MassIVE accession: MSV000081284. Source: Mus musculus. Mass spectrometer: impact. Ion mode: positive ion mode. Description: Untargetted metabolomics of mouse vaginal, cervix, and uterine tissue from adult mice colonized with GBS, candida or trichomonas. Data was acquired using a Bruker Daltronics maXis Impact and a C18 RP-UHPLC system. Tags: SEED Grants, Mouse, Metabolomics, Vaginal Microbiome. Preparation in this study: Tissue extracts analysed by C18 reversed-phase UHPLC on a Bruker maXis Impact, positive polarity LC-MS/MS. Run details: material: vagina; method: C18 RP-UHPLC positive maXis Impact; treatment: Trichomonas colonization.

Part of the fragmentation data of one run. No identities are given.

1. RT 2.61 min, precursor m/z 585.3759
585.3752   100%; 102.0929   38%; 202.1088   34%; 302.1960   11%; 385.2679   10%;
284.1843   9%; 467.3497   9%; 402.2161   8%; 184.1724   6%; 123.1157   5%;
203.1116   5%; 145.0483   5%; 558.0140   4%; 285.1958   4%

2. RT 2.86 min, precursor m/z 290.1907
202.1093   100%; 145.0493   48%; 102.0912   47%; 123.1174   42%; 81.0716   18%;
84.0794   14%; 143.0963   13%; 245.1517   9%; 193.1393   8%; 228.1236   7%;
203.1085   6%; 230.9324   6%; 250.9539   5%; 95.0855   5%

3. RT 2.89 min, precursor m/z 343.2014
202.1081   100%; 145.0499   40%; 123.1171   14%; 203.1134   10%; 102.0924   8%;
99.0468   7%; 162.0751   6%; 228.1217   5%; 124.1204   4%; 329.8822   4%;
101.0239   3%; 313.2104   3%; 331.2184   3%; 146.0563   3%

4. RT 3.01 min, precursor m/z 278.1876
234.9529   100%; 252.9626   34%; 145.0506   19%; 202.1078   19%; 235.9514   13%;
236.9502   12%; 123.1189   9%; 216.9415   8%; 198.9317   8%; 253.9642   7%;
258.1720   6%; 170.9637   6%; 266.9559   6%; 193.9483   5%

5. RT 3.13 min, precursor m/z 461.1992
461.2011   100%; 459.1856   24%; 459.1216   3%

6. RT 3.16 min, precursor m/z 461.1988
461.1999   100%; 459.1873   16%; 102.0926   4%; 415.8509   4%

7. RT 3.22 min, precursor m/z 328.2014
202.1087   100%; 145.0504   50%; 123.1170   26%; 216.1254   23%; 159.0661   16%;
143.0943   14%; 203.1120   9%; 99.0439   9%; 81.0688   8%; 228.1250   7%;
115.0414   6%; 102.0873   6%; 233.0389   5%; 297.8935   5%

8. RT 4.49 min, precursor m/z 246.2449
246.2437   100%; 228.2312   19%; 88.0767   10%; 106.0877   10%; 230.9353   5%;
212.9219   5%

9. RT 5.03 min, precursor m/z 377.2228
377.2209   100%; 375.2069   11%; 330.9221   11%; 308.9071   10%; 312.9120   7%;
300.9094   7%; 290.8959   6%; 330.8730   5%

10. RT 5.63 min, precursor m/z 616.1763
616.1773   100%; 557.1639   29%; 558.1676   13%; 614.1818   8%; 555.1686   3%;
559.1729   2%; 540.0041   2%; 498.1466   2%; 558.0172   1%; 556.1694   1%;
499.1523   1%; 477.9924   1%; 543.1451   1%

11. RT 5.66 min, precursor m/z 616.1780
616.1782   100%; 557.1650   33%; 558.1678   13%; 614.1826   7%; 555.1698   3%;
559.1691   2%; 498.1503   1%; 556.1686   1%; 543.1495   1%

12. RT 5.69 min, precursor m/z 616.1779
616.1782   100%; 557.1649   35%; 558.1672   13%; 614.1824   7%; 555.1686   2%;
559.1701   2%; 498.1513   1%; 556.1731   1%; 543.1495   1%; 499.1539   1%

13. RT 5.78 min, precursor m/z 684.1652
656.1686   100%; 521.1419   55%; 657.1710   55%; 594.1665   41%; 522.1447   21%;
595.1718   12%; 437.1955   11%; 612.1815   10%; 654.1821   8%; 498.1573   7%;
658.1704   7%; 539.1476   7%; 638.1589   6%; 579.1440   5%

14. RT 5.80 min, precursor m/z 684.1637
656.1695   100%; 521.1416   67%; 594.1686   62%; 657.1722   37%; 522.1411   26%;
595.1707   22%; 612.1769   13%; 579.1429   12%; 539.1487   9%; 437.1911   9%;
498.1466   8%; 658.1775   8%; 638.1549   7%; 438.1961   7%

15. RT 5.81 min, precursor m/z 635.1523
616.1790   100%; 617.1801   44%; 632.1685   17%; 633.1812   11%; 557.1623   10%;
614.1805   8%; 437.1953   8%; 558.1781   6%; 628.1500   6%; 604.1636   6%;
521.1446   5%; 616.0994   5%; 615.2021   5%; 633.1349   4%

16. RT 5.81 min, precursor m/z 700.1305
672.1282   100%; 690.1423   87%; 691.1476   40%; 673.1334   34%; 268.2650   26%;
437.1964   21%; 663.6371   13%; 674.1381   12%; 663.1273   10%; 670.1407   9%;
692.1473   8%; 654.1267   7%; 628.1482   7%; 660.1561   5%

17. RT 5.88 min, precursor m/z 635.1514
616.1758   100%; 617.1787   39%; 632.1735   17%; 633.1708   17%; 557.1661   15%;
618.1776   13%; 614.1732   10%; 558.1627   7%; 184.0749   5%; 619.2085   5%

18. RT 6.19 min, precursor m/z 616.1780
616.1776   100%; 557.1646   27%; 558.1662   12%; 614.1781   8%; 559.1693   3%;
572.1492   3%; 555.1658   2%; 540.0056   2%; 557.0800   1%; 573.1556   1%;
498.1522   1%; 556.1707   1%; 558.0184   1%; 455.9903   1%

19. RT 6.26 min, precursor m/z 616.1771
616.1771   100%; 557.1634   36%; 558.1652   16%; 614.1803   7%; 540.0062   4%;
559.1726   3%; 555.1700   3%; 455.9799   1%; 572.1520   1%; 498.1538   1%;
558.0227   1%; 415.9687   1%; 477.9923   1%; 555.1285   1%

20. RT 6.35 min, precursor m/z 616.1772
616.1753   100%; 557.1622   30%; 558.1641   11%; 614.1839   6%; 540.0063   3%;
477.9915   3%; 559.1668   3%; 555.1633   2%; 572.1510   2%; 455.9868   1%;
413.9730   1%; 475.9922   1%; 393.9673   1%; 498.1520   1%

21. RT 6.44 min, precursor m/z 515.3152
459.2498   100%; 104.1072   53%; 313.2756   26%; 146.9816   19%; 460.2526   13%;
184.0737   7%; 478.3308   7%; 86.0966   5%; 314.2796   4%; 515.3185   4%;
485.7731   3%; 105.1111   3%; 334.9575   2%; 478.2601   2%

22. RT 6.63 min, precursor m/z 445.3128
445.3140   100%; 419.1821   9%; 95.0863   8%; 359.1881   8%; 144.1007   4%;
437.1871   3%; 336.8901   3%; 341.1730   3%; 149.1342   3%; 121.1009   3%;
297.0987   3%; 401.1646   2%

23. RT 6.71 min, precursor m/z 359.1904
359.1910   100%; 341.1790   81%; 342.1847   17%; 254.0850   13%; 265.0775   12%;
236.0742   7%; 201.0468   6%; 148.0063   5%; 154.9450   5%; 202.0501   5%;
249.0788   5%; 97.9680   5%; 110.9757   5%; 128.9888   5%

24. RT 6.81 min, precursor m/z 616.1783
616.1758   100%; 557.1682   32%; 540.0055   23%; 614.1819   12%; 558.1627   11%;
455.9892   8%; 393.9750   5%; 475.9956   5%; 250.9445   5%; 411.9833   5%;
184.0773   5%; 413.9804   4%; 558.0140   4%

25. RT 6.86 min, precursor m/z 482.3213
283.2644   100%; 341.3059   87%; 342.3108   24%; 284.2693   22%; 275.1535   17%;
285.2797   8%; 310.3103   8%; 348.1255   7%; 293.1662   6%; 257.1419   5%;
339.1180   5%; 276.1533   4%; 233.0034   4%; 477.2225   4%

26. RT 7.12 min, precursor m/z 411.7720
85.0288   100%; 355.2859   31%; 144.1036   23%; 337.2028   14%; 363.2274   8%;
86.0319   7%; 370.8841   6%; 319.1969   5%; 163.0166   5%; 345.2107   5%;
339.2307   4%; 341.2372   4%; 253.2541   4%; 184.0744   4%

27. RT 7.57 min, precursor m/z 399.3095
399.3090   100%; 337.2067   7%; 339.2228   3%; 163.0173   3%; 331.2103   2%;
125.0005   2%; 319.2003   2%; 216.9792   2%; 355.2168   2%; 232.9432   1%;
357.2353   1%; 258.0420   1%; 311.1888   1%; 228.9793   1%

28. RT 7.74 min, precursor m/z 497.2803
497.2775   100%; 441.2164   20%; 442.2186   9%; 494.5686   7%; 362.7564   4%

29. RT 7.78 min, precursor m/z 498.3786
371.2658   100%; 362.2605   56%; 441.2136   52%; 371.7696   44%; 264.2694   30%;
258.0420   23%; 362.7583   23%; 216.9784   21%; 380.7753   14%; 184.0766   14%;
198.9670   13%; 380.2734   12%; 372.2640   12%; 436.2179   11%

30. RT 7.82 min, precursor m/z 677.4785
677.4807   100%; 184.0740   11%; 369.2236   2%; 367.1797   2%; 371.2621   2%;
351.2120   2%

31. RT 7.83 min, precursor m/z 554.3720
554.3742   100%; 184.0734   23%; 104.1082   14%; 552.4086   9%; 86.0955   6%;
478.3381   4%

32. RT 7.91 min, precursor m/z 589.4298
589.4296   100%; 367.1930   8%; 519.2639   7%; 184.0748   7%; 506.3647   6%

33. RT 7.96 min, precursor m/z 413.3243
413.3243   100%; 337.2061   10%; 367.1968   6%; 331.2166   5%; 311.2945   3%;
345.2090   3%; 319.1995   3%; 216.9802   2%; 313.2072   2%; 363.2245   2%;
368.1994   2%; 180.9577   2%

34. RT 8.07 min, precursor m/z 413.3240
413.3255   100%; 337.2057   30%; 184.0751   10%; 363.2219   10%; 362.2595   9%;
345.2094   9%; 355.2162   9%; 331.2170   8%; 361.2020   8%; 264.2645   7%;
339.2244   7%; 240.0313   6%; 163.0157   6%; 338.2086   6%

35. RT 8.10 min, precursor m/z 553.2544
553.2570   100%; 337.2061   42%; 506.3607   32%; 478.3287   18%; 319.1969   15%;
339.2246   11%; 507.3679   9%; 86.0981   8%; 502.3328   8%; 504.3398   8%;
338.2115   8%; 343.1985   8%; 163.0151   7%; 419.1760   7%

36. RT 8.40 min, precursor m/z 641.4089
641.4070   100%; 639.3920   24%; 371.2675   4%; 283.2678   3%; 556.3530   2%;
380.2715   2%; 311.2946   2%; 362.7633   1%; 638.3849   1%; 380.7732   1%;
377.2415   1%

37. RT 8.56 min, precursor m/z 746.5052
184.0737   100%; 361.2743   17%; 746.5074   16%; 703.4653   14%; 164.0092   10%;
602.5197   10%; 704.4728   7%; 185.0764   7%; 390.2760   6%; 603.5308   5%;
305.2841   4%; 605.4928   4%; 387.2928   3%; 120.9655   3%

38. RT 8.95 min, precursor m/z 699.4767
311.2954   100%; 699.4770   50%; 312.2995   22%; 337.2741   20%; 696.6501   19%;
697.6573   12%; 184.0741   9%; 339.2897   4%; 338.2750   3%; 364.2616   3%;
313.2907   2%; 559.5115   2%; 279.2643   1%; 505.3456   1%

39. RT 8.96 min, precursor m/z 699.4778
311.2959   100%; 699.4765   50%; 337.2756   27%; 696.6490   26%; 312.2990   24%;
184.0743   19%; 697.6499   17%; 338.2777   7%; 364.2618   5%; 339.2907   5%;
313.3004   4%; 559.5103   3%; 279.2682   3%; 313.2705   3%

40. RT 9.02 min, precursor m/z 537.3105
537.3110   100%; 534.3192   37%; 535.3172   19%; 129.9861   4%; 523.7561   4%;
329.0888   4%

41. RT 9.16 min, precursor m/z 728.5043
728.5013   100%; 184.0743   86%; 337.2756   42%; 339.2884   25%; 146.9822   18%;
585.5208   16%; 669.4528   12%; 338.2795   11%; 523.4733   8%; 545.4535   8%;
390.2782   7%; 666.4810   7%; 668.4979   6%; 586.5292   5%

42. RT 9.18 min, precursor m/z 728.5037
184.0743   100%; 728.5012   77%; 337.2748   39%; 339.2899   35%; 146.9821   20%;
585.5240   13%; 390.2777   9%; 338.2784   8%; 340.2951   8%; 668.4988   6%;
725.5179   5%; 586.5272   5%; 669.4504   5%; 545.4498   5%

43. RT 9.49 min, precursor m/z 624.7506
622.0291   100%; 623.0314   17%; 540.0076   11%; 477.9887   4%; 558.0164   4%;
624.7480   3%; 475.9921   2%; 455.9864   2%; 393.9704   2%; 413.9763   2%;
415.9702   1%; 541.0101   1%; 331.9557   1%

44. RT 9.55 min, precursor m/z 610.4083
255.2340   100%; 283.2643   81%; 610.4066   73%; 184.0733   49%; 608.4572   21%;
284.2664   21%; 104.1065   17%; 311.2935   13%; 256.2354   8%; 255.1956   7%;
164.9227   6%; 185.0795   5%; 299.3073   5%; 426.3988   5%

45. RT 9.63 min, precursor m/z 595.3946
142.9393   100%; 595.3959   30%; 511.2801   9%; 184.8895   5%; 158.9640   4%;
252.8770   4%

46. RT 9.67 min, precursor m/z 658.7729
658.7680   100%; 655.6060   16%; 283.2643   9%; 252.8779   6%; 656.4329   6%;
284.2710   6%; 399.3692   6%; 312.3005   5%

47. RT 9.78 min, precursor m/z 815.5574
815.5612   100%; 184.0744   76%; 812.5204   17%; 207.9972   13%; 813.5393   11%;
185.0774   10%; 146.9811   8%; 629.5575   5%; 164.0088   5%; 186.0787   4%;
627.5408   3%; 267.2775   3%; 756.4916   3%; 120.9668   3%

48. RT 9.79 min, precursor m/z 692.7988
311.2958   100%; 184.0738   19%; 312.3008   16%; 692.7972   13%; 309.2814   7%;
226.9492   4%

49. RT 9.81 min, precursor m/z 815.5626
815.5629   100%; 184.0742   77%; 812.5220   21%; 207.9986   15%; 813.5167   11%;
629.5497   11%; 627.5364   6%; 146.9795   5%; 185.0763   5%; 755.4985   4%;
164.0107   4%; 780.5482   4%; 186.0743   4%; 771.1750   4%

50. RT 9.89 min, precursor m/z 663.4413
283.2640   100%; 311.2961   93%; 663.4420   41%; 158.9669   5%; 312.3008   5%;
661.4644   4%; 226.9590   4%; 592.4816   3%

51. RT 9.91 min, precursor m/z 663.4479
311.2948   100%; 283.2649   83%; 663.4450   29%; 226.9474   6%; 660.4213   4%;
311.2470   4%; 457.3661   4%; 283.1902   3%; 320.8650   3%; 312.3086   2%;
90.9757   2%

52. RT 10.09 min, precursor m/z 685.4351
685.4356   100%; 311.2970   37%; 683.4617   36%; 682.7913   31%; 683.1303   26%;
682.6368   16%; 297.2816   12%; 683.6433   11%; 683.8002   10%; 399.3670   7%;
398.3624   6%; 312.2939   6%; 283.2626   4%; 226.9537   4%

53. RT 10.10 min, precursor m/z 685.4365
685.4362   100%; 311.2956   52%; 683.1265   47%; 682.7918   33%; 683.4604   33%;
682.6359   23%; 398.3628   19%; 683.6357   16%; 312.2979   12%; 683.7990   8%;
283.2636   7%; 297.2813   7%; 399.3728   6%

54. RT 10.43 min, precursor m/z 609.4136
609.4119   100%; 283.2667   12%; 226.9512   11%; 255.2332   10%; 200.9534   9%;
265.9650   9%; 129.9901   7%; 90.9768   7%

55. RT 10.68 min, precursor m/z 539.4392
539.4416   100%; 129.9880   15%; 158.9657   7%; 197.9753   6%; 265.9641   6%;
536.3441   4%; 537.3405   3%; 90.9758   2%

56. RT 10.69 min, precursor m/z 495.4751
158.9642   100%; 226.9505   73%; 90.9767   44%; 97.1018   19%; 149.1313   8%;
477.4696   7%

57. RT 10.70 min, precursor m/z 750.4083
709.3807   100%; 710.3854   53%; 711.3802   50%; 712.3832   17%; 713.3798   3%;
226.9536   3%; 361.2762   2%; 693.3529   2%; 750.4011   2%; 158.9643   2%;
216.9243   2%; 709.2407   2%; 709.1429   1%

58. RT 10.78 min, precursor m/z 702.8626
226.9513   100%; 158.9636   32%; 362.9250   13%; 565.4558   11%; 90.9765   9%;
294.9390   8%; 265.9611   8%; 227.9536   6%; 430.9129   6%; 129.9855   6%;
566.4592   5%; 184.0745   4%; 645.3692   3%; 678.1226   3%

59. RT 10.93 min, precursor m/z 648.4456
648.4493   100%; 226.9509   27%; 243.9408   12%; 158.9649   12%; 106.9521   7%;
347.1813   7%; 441.2859   6%; 242.9232   5%

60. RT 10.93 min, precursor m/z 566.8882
264.2693   100%; 226.9520   73%; 158.9653   39%; 265.2733   27%; 90.9768   17%;
252.2700   16%; 282.2794   14%; 262.2542   8%; 283.2833   4%; 253.2718   4%;
129.9877   4%; 528.5124   3%; 265.9642   3%; 546.5322   3%

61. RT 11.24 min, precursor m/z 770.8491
226.9524   100%; 362.9292   20%; 158.9656   15%; 430.9162   13%; 265.9621   10%;
294.9431   8%; 227.9574   6%; 90.9776   5%; 164.0067   5%; 727.4544   4%;
226.9066   3%; 728.4767   3%; 626.5193   3%; 385.2744   3%

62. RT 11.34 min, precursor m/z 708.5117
551.3293   100%; 607.3885   76%; 663.4556   71%; 495.2662   71%; 664.4556   42%;
265.9613   31%; 552.3345   25%; 608.3888   24%; 226.9520   23%; 129.9870   17%;
496.2669   16%; 553.3393   11%; 439.2024   10%; 158.9669   9%

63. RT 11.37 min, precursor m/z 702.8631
226.9521   100%; 158.9655   27%; 567.4720   13%; 362.9257   12%; 430.9203   7%;
294.9387   6%; 265.9645   5%; 568.4772   4%; 90.9770   4%; 339.2910   4%;
227.9567   4%; 551.3310   3%; 129.9869   2%; 663.4578   2%

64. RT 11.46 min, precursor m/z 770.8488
226.9523   100%; 362.9282   23%; 158.9658   16%; 430.9133   10%; 294.9364   7%;
265.9629   5%; 129.9876   4%; 90.9778   4%; 567.4714   4%; 727.4695   3%;
164.0083   3%; 728.4697   3%; 498.8959   3%; 363.9272   2%

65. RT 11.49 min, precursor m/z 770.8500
226.9527   100%; 362.9287   20%; 158.9656   16%; 430.9140   12%; 265.9618   8%;
294.9409   8%; 90.9771   6%; 727.4603   4%; 227.9517   3%; 164.0078   3%;
363.9292   3%; 385.2726   2%

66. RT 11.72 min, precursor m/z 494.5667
494.5672   100%; 158.9659   60%; 226.9522   44%; 90.9774   36%; 492.5460   4%

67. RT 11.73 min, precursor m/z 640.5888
283.2644   100%; 311.2953   40%; 255.2340   31%; 640.5884   30%; 284.2680   21%;
265.9641   9%; 129.9865   8%; 256.2357   7%; 312.2997   7%; 158.9686   7%;
226.9504   6%; 243.9408   4%; 216.9226   3%

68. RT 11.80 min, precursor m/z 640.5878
283.2643   100%; 255.2340   37%; 311.2972   37%; 640.5858   32%; 284.2681   26%;
129.9882   11%; 265.9618   10%; 226.9536   10%; 312.2995   10%; 256.2350   9%;
158.9638   7%; 197.9764   4%; 304.9711   3%

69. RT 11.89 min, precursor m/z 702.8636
226.9519   100%; 158.9649   24%; 362.9264   14%; 294.9398   7%; 90.9772   6%;
430.9124   4%; 265.9632   3%; 227.9550   3%; 339.2921   2%; 129.9883   2%;
363.9311   2%

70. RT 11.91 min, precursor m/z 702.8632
226.9524   100%; 158.9652   21%; 362.9251   14%; 430.9173   8%; 294.9403   8%;
90.9765   6%; 265.9638   4%; 339.2929   2%; 129.9892   2%; 227.9580   2%;
226.8817   2%; 363.9291   1%

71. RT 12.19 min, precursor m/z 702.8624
226.9525   100%; 158.9655   24%; 362.9270   14%; 430.9146   7%; 90.9775   5%;
294.9400   5%; 227.9557   4%; 339.2904   1%; 363.9272   1%; 498.9009   1%;
228.9592   1%; 184.0749   1%

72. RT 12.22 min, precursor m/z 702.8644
226.9526   100%; 158.9650   22%; 362.9302   11%; 90.9766   7%; 184.0741   6%;
430.9142   6%; 227.9552   5%; 339.2912   5%; 294.9358   4%; 288.9253   4%;
296.8682   2%; 159.9665   2%; 220.9360   2%; 340.2995   2%
